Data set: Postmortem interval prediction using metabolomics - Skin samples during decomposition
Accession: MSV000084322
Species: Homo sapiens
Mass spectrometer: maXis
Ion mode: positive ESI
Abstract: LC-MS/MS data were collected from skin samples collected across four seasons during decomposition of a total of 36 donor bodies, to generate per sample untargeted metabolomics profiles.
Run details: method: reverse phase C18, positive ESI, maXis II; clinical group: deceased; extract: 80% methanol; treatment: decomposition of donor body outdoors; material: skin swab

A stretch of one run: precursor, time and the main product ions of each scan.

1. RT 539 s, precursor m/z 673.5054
673.505;100,
671.607;10,
671.567;10,
671.489;30,
671.430;28,
671.011;11,
670.495;11,
655.596;9,
654.570;10,
611.480;10,
602.488;10,
586.399;11,
585.392;11,
575.497;9,
546.346;11,
461.397;10,
447.301;9,
413.377;10,
391.190;10,
377.336;9,
355.266;12,
353.289;11,
338.271;13,
335.218;32,
307.258;14,
295.230;11,
280.118;10,
277.954;9,
267.055;13,
263.104;10,
247.114;11,
241.266;10,
239.232;11,
237.194;13,
228.141;13,
201.160;10

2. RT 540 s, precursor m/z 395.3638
395.362;100,
393.308;32,
393.270;14,
379.389;16,
379.359;14,
377.374;13,
377.264;8,
349.278;20,
347.368;13,
337.103;19,
324.333;17,
323.264;14,
323.248;14,
309.323;28,
305.162;32,
265.163;23,
255.215;14,
253.171;24,
241.198;25,
235.233;14,
203.162;15,
199.162;10,
193.207;15,
163.148;14,
160.158;9,
159.124;15,
151.163;5,
151.090;31,
147.120;19,
145.100;48,
137.099;25,
127.049;21,
123.107;21

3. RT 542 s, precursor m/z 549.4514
547.441;100,
546.337;32,
531.462;24,
530.433;24,
528.452;43,
431.351;22,
425.374;22,
413.328;22,
312.182;22,
295.233;27,
295.203;38,
294.053;20,
279.223;38,
278.217;27,
277.211;45,
274.157;33,
269.188;32,
263.224;31,
262.262;34,
259.191;25,
251.186;22,
247.169;29,
239.157;22,
237.226;41,
237.191;60,
213.152;47,
211.214;22,
196.155;23,
196.133;27,
195.134;48,
177.134;49,
161.145;44,
159.116;29,
125.089;25,
123.111;28,
95.090;25

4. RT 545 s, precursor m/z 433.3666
433.366;100,
431.332;6,
431.300;7,
431.248;9,
431.208;9,
415.299;10,
380.257;15,
365.142;17,
365.122;13,
345.328;12,
324.229;19,
221.193;10,
202.171;20

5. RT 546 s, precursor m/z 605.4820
605.479;100,
603.533;20,
603.433;35,
603.403;26,
603.314;18,
602.452;20,
602.409;10,
588.520;23,
570.498;9,
558.389;8,
479.380;11,
439.380;9,
418.288;10,
366.113;10,
352.270;9,
346.202;13,
341.291;12,
337.229;10,
335.253;9,
328.406;12,
328.299;8,
325.230;21,
325.154;11,
321.240;12,
319.174;8,
316.223;8,
305.182;11,
284.200;8,
275.178;10,
263.116;10,
259.223;11,
213.112;11,
210.150;13,
187.105;10,
159.111;14,
139.100;17

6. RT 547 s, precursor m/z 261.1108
261.518;5,
261.110;100,
261.048;11,
260.190;16

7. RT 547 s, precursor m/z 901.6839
901.686;100,
899.671;37,
899.478;6,
899.141;3,
898.839;4,
898.679;11,
898.591;5,
897.616;5,
645.145;4,
629.420;4,
618.335;5,
603.417;3,
585.383;3,
549.339;3,
521.404;3,
452.437;4,
447.311;4,
437.342;4,
435.183;3,
345.205;3,
323.319;3,
323.282;4,
309.253;6,
307.186;3,
296.255;3,
288.991;4,
277.219;4,
265.243;3,
262.155;4,
243.169;4,
233.096;4,
209.074;3,
159.140;5,
157.096;3,
117.089;3,
99.077;4

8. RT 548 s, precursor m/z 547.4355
547.438;100,
545.391;24,
545.141;32,
485.423;16,
429.403;25,
407.328;19,
337.101;21,
329.299;18,
323.283;16,
319.225;17,
314.291;24,
313.229;26,
297.241;19,
295.223;26,
282.275;23,
279.234;30,
278.212;15,
269.207;22,
265.308;15,
265.116;27,
263.223;24,
261.146;17,
256.041;18,
251.192;20,
237.214;26,
233.173;15,
233.118;18,
217.197;27,
199.167;26,
184.042;26,
165.031;23,
137.124;15,
117.081;41,
109.095;15,
97.071;23,
83.086;15

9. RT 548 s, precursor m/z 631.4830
631.492;100,
629.471;20,
628.439;17,
613.471;13,
610.521;11,
596.473;10,
595.415;15,
361.277;10,
357.290;9,
335.225;11,
323.285;17,
321.238;9,
315.255;12,
314.281;11,
313.254;14,
309.268;10,
305.247;15,
300.178;9,
293.273;12,
293.158;11,
281.220;17,
276.202;12,
264.268;17,
249.144;13,
237.229;18,
228.161;11,
203.148;10,
189.168;13,
181.079;11,
162.068;12,
161.128;12,
155.100;9,
142.084;16,
133.100;10,
87.062;11,
83.062;14

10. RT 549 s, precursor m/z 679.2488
677.669;9,
677.533;14,
677.348;9,
676.568;12,
676.476;21,
675.492;9,
660.611;9,
521.424;9,
506.372;10,
491.425;11,
407.266;8,
399.303;8,
386.380;11,
383.311;9,
375.183;8,
371.229;10,
367.095;9,
366.134;25,
365.132;100,
365.041;9,
347.201;10,
344.209;9,
338.126;9,
338.085;16,
337.269;12,
337.097;29,
316.291;16,
265.137;11,
259.913;8,
239.156;8,
233.156;9,
227.111;12,
176.117;8,
132.103;8,
127.111;11,
123.116;8

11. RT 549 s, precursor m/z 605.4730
603.563;19,
603.466;100,
602.439;35,
589.501;32,
477.359;19,
432.150;16,
365.141;16,
352.249;21,
351.268;20,
351.245;15,
347.213;19,
325.226;24,
322.207;19,
318.180;20,
313.271;57,
313.234;21,
311.255;23,
305.241;21,
305.197;22,
280.210;20,
278.225;21,
277.217;44,
275.189;17,
261.101;22,
244.223;20,
229.183;15,
228.216;18,
228.127;22,
209.056;19,
199.097;16,
171.100;19,
165.064;19,
151.115;37,
133.089;23,
127.114;18,
97.102;23

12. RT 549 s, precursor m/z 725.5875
725.579;100,
723.633;5,
723.561;14,
723.490;6,
722.567;7,
721.483;4,
685.430;7,
685.378;4,
665.430;4,
664.414;5,
663.479;4,
638.454;4,
623.569;4,
503.957;4,
495.283;4,
495.242;3,
467.294;3,
443.321;4,
437.250;5,
411.338;4,
411.299;4,
385.283;5,
365.139;6,
337.079;4,
327.075;6,
298.217;3,
283.242;4,
281.184;4,
273.017;5,
271.134;4,
262.255;13,
256.169;4,
245.231;4,
199.098;5,
189.166;4,
121.070;5

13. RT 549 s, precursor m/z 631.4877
631.493;100,
629.501;18,
629.457;15,
629.378;6,
629.351;8,
628.503;9,
615.501;6,
599.141;6,
553.411;7,
534.428;6,
534.394;8,
439.383;6,
407.186;7,
393.352;7,
377.268;7,
355.288;7,
349.191;6,
345.221;6,
345.197;6,
343.293;6,
343.233;6,
339.287;12,
337.279;9,
332.186;8,
321.224;7,
287.269;8,
283.243;7,
264.257;9,
243.167;8,
221.160;6,
221.122;6,
191.122;8,
189.155;7,
182.151;11,
117.091;8,
97.037;9

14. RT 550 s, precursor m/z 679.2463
677.575;12,
677.528;36,
677.466;14,
676.515;13,
676.460;13,
675.502;9,
643.391;9,
632.504;12,
599.401;14,
425.293;9,
424.282;9,
385.265;9,
383.210;9,
381.314;9,
366.141;23,
365.134;100,
365.103;47,
364.178;9,
345.294;12,
337.104;34,
337.067;22,
331.198;9,
282.292;10,
281.207;10,
276.254;9,
267.136;8,
264.265;9,
252.192;14,
251.225;12,
244.168;10,
241.151;8,
209.078;12,
198.074;9,
179.174;11,
175.159;11,
175.102;11

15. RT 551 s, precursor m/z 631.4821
631.487;100,
629.474;39,
628.517;5,
615.501;10,
612.384;5,
597.479;7,
597.437;5,
584.656;5,
423.374;5,
381.311;5,
375.195;6,
365.356;7,
365.261;6,
351.231;7,
339.298;5,
339.189;5,
337.278;9,
335.252;5,
334.219;8,
323.253;7,
319.200;8,
313.278;6,
313.240;7,
294.202;6,
293.210;9,
289.050;6,
283.268;8,
264.237;5,
253.281;7,
243.158;7,
227.099;7,
205.160;7,
181.128;5,
177.084;6,
164.107;5,
135.100;6

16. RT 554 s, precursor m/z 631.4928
631.487;76,
629.661;6,
629.477;100,
629.385;15,
617.514;7,
617.455;5,
615.508;6,
614.541;4,
613.450;5,
592.360;4,
532.393;5,
451.684;6,
365.270;5,
348.233;7,
347.192;5,
345.185;5,
343.313;5,
336.278;4,
320.194;5,
319.203;6,
313.987;6,
313.276;5,
291.191;9,
241.160;6,
231.211;7,
227.131;4,
225.075;6,
210.121;4,
183.102;6,
175.094;5,
166.114;6,
159.081;5,
151.148;6,
121.095;6,
93.031;5

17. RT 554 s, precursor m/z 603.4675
603.472;100,
601.481;70,
600.474;17,
600.440;19,
589.500;56,
589.462;37,
589.337;16,
446.345;14,
417.345;17,
412.380;19,
412.315;13,
378.216;16,
366.134;21,
365.132;22,
347.261;14,
347.210;17,
321.228;17,
319.202;13,
319.163;18,
317.208;16,
317.173;56,
311.240;13,
291.198;17,
291.167;24,
287.167;16,
283.264;15,
269.102;14,
261.105;15,
259.169;13,
248.212;19,
229.152;18,
215.143;18,
191.175;19,
171.104;20,
127.110;15,
107.050;29

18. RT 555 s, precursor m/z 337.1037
337.101;100,
335.185;5,
303.303;4,
283.251;5,
209.193;4,
125.135;4,
97.101;6

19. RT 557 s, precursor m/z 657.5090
657.502;100,
655.514;41,
655.371;5,
653.185;5,
639.305;5,
637.501;10,
617.470;5,
551.457;6,
453.326;5,
417.372;5,
387.769;7,
373.237;5,
345.211;8,
339.203;6,
337.105;6,
315.277;5,
310.279;8,
308.249;15,
303.309;6,
301.059;4,
284.283;4,
280.011;5,
269.176;5,
255.237;4,
230.134;5,
221.190;5,
221.126;5,
207.088;8,
191.188;10,
189.124;6,
151.103;5,
136.076;6,
132.104;6,
127.118;6,
111.084;7,
93.067;9

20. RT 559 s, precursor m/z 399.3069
397.332;38,
383.287;79,
337.089;100,
316.229;95,
253.179;38

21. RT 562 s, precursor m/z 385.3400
385.343;100,
383.378;4,
365.296;4,
358.300;7,
338.349;5,
330.267;3,
311.275;7,
304.307;5,
272.044;2,
271.160;5,
256.121;6,
247.254;5,
193.200;7,
191.142;14,
175.144;4,
173.105;4,
171.040;9,
161.137;6,
156.141;8,
130.046;6,
130.029;5,
109.066;12,
97.066;29

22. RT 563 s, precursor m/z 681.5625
681.562;100,
679.551;19,
679.457;6,
678.541;3,
678.499;1,
472.369;1,
458.356;1,
453.354;2,
427.234;3,
412.292;1,
411.365;1,
383.215;1,
367.149;1,
366.269;2,
366.139;6,
366.088;1,
365.131;15,
365.073;2,
356.287;1,
351.230;2,
338.115;3,
338.088;4,
337.095;10,
333.919;1,
307.264;2,
284.267;3,
283.264;1,
277.200;1,
267.157;2,
259.090;2,
244.104;2,
229.137;1,
219.181;1,
165.124;2,
119.083;2,
109.102;2

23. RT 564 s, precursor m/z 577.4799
575.473;80,
575.339;32,
574.464;32,
478.473;24,
406.377;25,
405.359;30,
392.371;20,
319.226;21,
299.258;22,
297.197;25,
296.310;21,
296.248;62,
296.164;22,
295.230;43,
295.191;37,
279.228;33,
279.199;23,
278.231;26,
277.208;62,
265.245;37,
265.220;30,
251.240;23,
249.233;20,
189.109;100,
189.078;20,
180.138;27,
171.092;23,
167.141;21,
163.121;26,
153.071;20,
133.103;20,
123.120;33,
113.059;26,
111.081;23,
109.068;20,
92.061;23

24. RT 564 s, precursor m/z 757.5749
757.574;100,
755.583;15,
755.470;4,
754.599;11,
753.583;11,
753.208;4,
743.421;4,
737.462;4,
713.923;4,
711.975;6,
703.530;4,
681.603;4,
601.513;4,
596.547;4,
572.434;4,
559.388;4,
546.153;3,
491.376;3,
475.292;4,
459.256;3,
443.369;5,
443.336;4,
411.361;10,
381.305;4,
333.159;3,
317.285;3,
295.150;4,
289.210;4,
283.252;5,
277.295;4,
239.240;5,
233.176;4,
229.209;3,
227.114;8,
205.199;4,
173.109;4

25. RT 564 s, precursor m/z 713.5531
713.560;100,
711.602;4,
711.548;12,
711.479;4,
710.592;12,
710.505;5,
709.575;4,
709.521;7,
573.391;4,
563.338;4,
545.343;4,
508.447;4,
488.425;4,
467.330;4,
463.335;4,
447.272;5,
445.275;4,
438.295;4,
437.223;4,
427.299;5,
423.170;5,
411.363;3,
401.185;5,
334.302;3,
317.202;4,
313.193;4,
303.192;4,
275.195;4,
255.162;4,
229.137;4,
200.151;4,
193.122;4,
177.152;5,
171.074;4,
126.101;5,
87.078;4

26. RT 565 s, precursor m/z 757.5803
757.575;100,
755.604;9,
755.563;9,
755.398;4,
754.586;16,
754.410;5,
753.626;7,
753.585;6,
743.591;4,
709.250;3,
633.454;6,
586.454;3,
566.438;7,
534.394;5,
531.311;5,
497.364;4,
480.343;3,
479.387;7,
457.364;3,
457.314;3,
445.231;8,
445.186;3,
444.331;4,
437.277;5,
426.391;4,
419.305;3,
411.349;7,
373.365;7,
323.278;3,
319.236;4,
261.222;4,
242.153;3,
217.076;3,
193.123;4,
181.071;5,
128.069;4

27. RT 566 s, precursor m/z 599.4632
599.459;100,
597.516;5,
596.485;10,
533.441;5,
525.292;4,
506.364;11,
499.375;3,
483.093;5,
433.386;4,
401.298;5,
374.309;5,
360.252;6,
339.244;3,
335.212;13,
319.234;17,
318.246;4,
318.197;10,
317.200;34,
317.132;4,
316.174;5,
298.251;6,
297.174;4,
296.266;5,
289.238;5,
289.220;6,
283.155;4,
279.235;9,
273.146;6,
264.139;5,
262.255;6,
240.117;3,
221.103;6,
181.080;4,
158.145;5,
117.087;13,
115.070;6

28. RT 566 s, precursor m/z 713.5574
713.553;100,
711.555;12,
710.599;5,
710.549;8,
710.495;10,
709.583;9,
709.558;7,
602.534;6,
505.302;9,
487.345;7,
479.342;5,
448.206;6,
447.281;5,
429.213;5,
415.243;6,
411.329;6,
401.311;6,
401.239;5,
389.141;6,
341.253;5,
323.255;7,
322.321;7,
313.268;9,
291.212;7,
234.834;11,
233.226;5,
233.184;6,
195.140;5,
193.158;6,
186.123;6,
177.120;9,
175.143;14,
158.126;6,
120.056;8,
117.100;7,
99.084;7

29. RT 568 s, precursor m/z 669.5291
669.521;100,
667.534;19,
667.441;3,
667.309;4,
666.524;5,
651.575;3,
650.482;5,
623.409;3,
601.485;4,
592.486;3,
549.003;3,
507.414;4,
453.328;3,
421.355;4,
398.322;3,
389.246;4,
371.113;3,
370.254;4,
365.148;6,
365.119;3,
353.256;2,
348.126;4,
309.136;4,
298.144;3,
279.221;5,
268.154;3,
267.148;8,
260.229;5,
251.128;5,
251.070;4,
234.161;5,
207.107;4,
207.086;3,
165.085;4,
161.043;3,
110.967;3

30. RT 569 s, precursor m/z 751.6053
751.605;100,
749.608;8,
749.510;6,
748.537;5,
739.579;4,
735.397;4,
731.600;4,
633.378;5,
610.441;4,
574.519;4,
557.374;4,
529.381;4,
523.423;3,
469.362;4,
455.292;3,
443.263;4,
437.211;4,
411.375;6,
399.294;3,
383.340;3,
375.223;3,
365.199;5,
354.246;3,
351.931;4,
340.300;5,
335.198;3,
327.211;4,
314.277;4,
284.275;3,
283.275;4,
264.257;4,
260.940;5,
252.141;5,
227.202;16,
201.111;3,
167.113;4

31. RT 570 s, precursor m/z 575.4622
575.460;100,
573.491;3,
461.388;2,
459.377;2,
449.124;1,
413.388;2,
405.372;1,
405.337;2,
365.125;1,
333.291;1,
320.221;2,
319.223;22,
319.162;1,
319.127;1,
298.230;1,
295.231;3,
291.192;1,
278.220;2,
277.210;2,
273.261;1,
271.043;2,
267.201;1,
265.242;2,
213.155;1,
195.135;4,
195.117;2,
189.057;2,
187.148;1,
179.108;2,
177.147;2,
135.117;1,
121.099;1,
111.096;2,
109.106;2,
99.082;1,
95.090;2

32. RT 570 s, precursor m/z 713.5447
713.548;100,
711.634;4,
711.585;6,
711.536;8,
710.620;3,
710.547;7,
709.610;4,
709.580;3,
696.549;3,
681.456;3,
667.413;3,
621.414;5,
590.445;3,
575.311;3,
563.374;3,
515.372;3,
513.364;3,
505.333;4,
447.270;3,
445.255;3,
431.309;4,
427.323;3,
371.254;3,
358.275;4,
323.227;3,
309.219;3,
280.204;4,
277.272;3,
263.227;3,
255.158;6,
234.182;4,
233.172;7,
228.209;3,
215.124;4,
117.081;3,
81.032;4

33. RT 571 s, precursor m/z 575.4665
575.473;100,
573.451;18,
559.471;8,
554.470;6,
405.329;8,
365.086;8,
363.308;4,
319.227;25,
314.280;7,
313.283;8,
299.267;8,
299.242;7,
297.249;14,
296.215;5,
295.206;11,
279.226;4,
279.175;10,
279.111;5,
277.201;9,
263.233;16,
261.225;14,
251.245;8,
246.261;4,
245.228;6,
239.149;10,
235.240;11,
227.196;6,
183.138;7,
182.874;8,
182.144;7,
175.133;10,
173.120;7,
162.099;10,
137.125;8,
109.100;7,
95.086;16

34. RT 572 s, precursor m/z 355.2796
336.247;100

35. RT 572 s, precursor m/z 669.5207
669.529;100,
667.544;27,
667.506;15,
667.318;6,
659.834;6,
651.502;7,
650.424;6,
649.376;9,
627.481;7,
583.394;6,
497.332;7,
469.341;7,
447.124;6,
441.307;6,
440.325;6,
416.344;7,
413.256;7,
411.224;5,
367.339;6,
366.127;8,
353.226;9,
349.149;6,
342.210;6,
338.282;5,
337.257;5,
325.122;6,
298.136;5,
293.177;6,
285.008;5,
280.269;5,
266.132;6,
257.118;7,
233.171;9,
207.132;7,
162.133;6,
156.145;9

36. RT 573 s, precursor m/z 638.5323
636.518;19,
636.441;10,
635.532;28,
635.499;41,
635.455;14,
634.438;10,
618.528;21,
617.530;24,
601.649;10,
599.512;13,
552.309;9,
479.369;10,
437.325;11,
411.292;12,
355.263;13,
342.320;10,
341.289;10,
337.123;14,
333.267;8,
298.248;33,
298.214;9,
297.246;100,
297.216;24,
282.138;9,
280.247;13,
279.235;72,
265.262;10,
263.221;12,
251.240;27,
243.199;22,
233.229;10,
210.118;12,
183.142;12,
163.152;11,
163.129;10,
160.082;14

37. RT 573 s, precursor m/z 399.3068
399.306;100,
397.395;17,
397.341;6,
373.990;11,
361.215;11,
343.022;9,
338.170;13

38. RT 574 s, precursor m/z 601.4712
601.474;100,
599.456;9,
599.379;4,
599.312;4,
562.472;4,
528.480;5,
514.970;5,
433.419;4,
433.324;4,
389.270;5,
367.351;6,
365.116;9,
339.306;6,
333.270;5,
324.267;9,
320.224;15,
319.782;3,
319.225;24,
319.188;10,
319.142;5,
309.285;10,
293.229;6,
277.216;4,
269.258;5,
262.110;3,
259.234;3,
247.234;5,
247.186;3,
227.193;8,
212.886;9,
192.160;3,
189.117;5,
189.071;9,
177.127;4,
137.095;7,
123.107;8

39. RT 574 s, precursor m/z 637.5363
637.537;100,
635.511;22,
635.451;4,
634.498;7,
619.509;3,
618.503;4,
617.497;10,
616.496;3,
395.374;3,
378.263;3,
353.267;6,
353.208;3,
341.308;3,
341.254;4,
339.298;4,
339.269;6,
319.226;3,
308.333;3,
298.221;4,
297.246;17,
280.241;4,
279.216;9,
265.250;4,
263.234;3,
252.251;5,
251.258;3,
250.171;3,
241.118;3,
239.116;3,
233.183;4,
195.132;4,
183.128;5,
179.134;4,
163.143;4,
157.084;3,
95.085;3

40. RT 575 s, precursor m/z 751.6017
751.601;100,
749.579;11,
748.603;12,
736.572;4,
729.514;5,
619.519;5,
617.487;4,
601.420;5,
589.490;5,
529.377;5,
496.402;5,
493.344;4,
480.343;5,
476.316;5,
469.358;4,
469.318;5,
451.250;5,
442.372;4,
425.308;5,
414.284;4,
410.173;5,
409.277;4,
400.310;5,
365.147;4,
340.307;4,
339.334;6,
337.221;4,
311.264;4,
284.276;8,
279.117;5,
253.183;6,
228.140;4,
227.205;6,
175.137;5,
118.085;4,
117.092;5
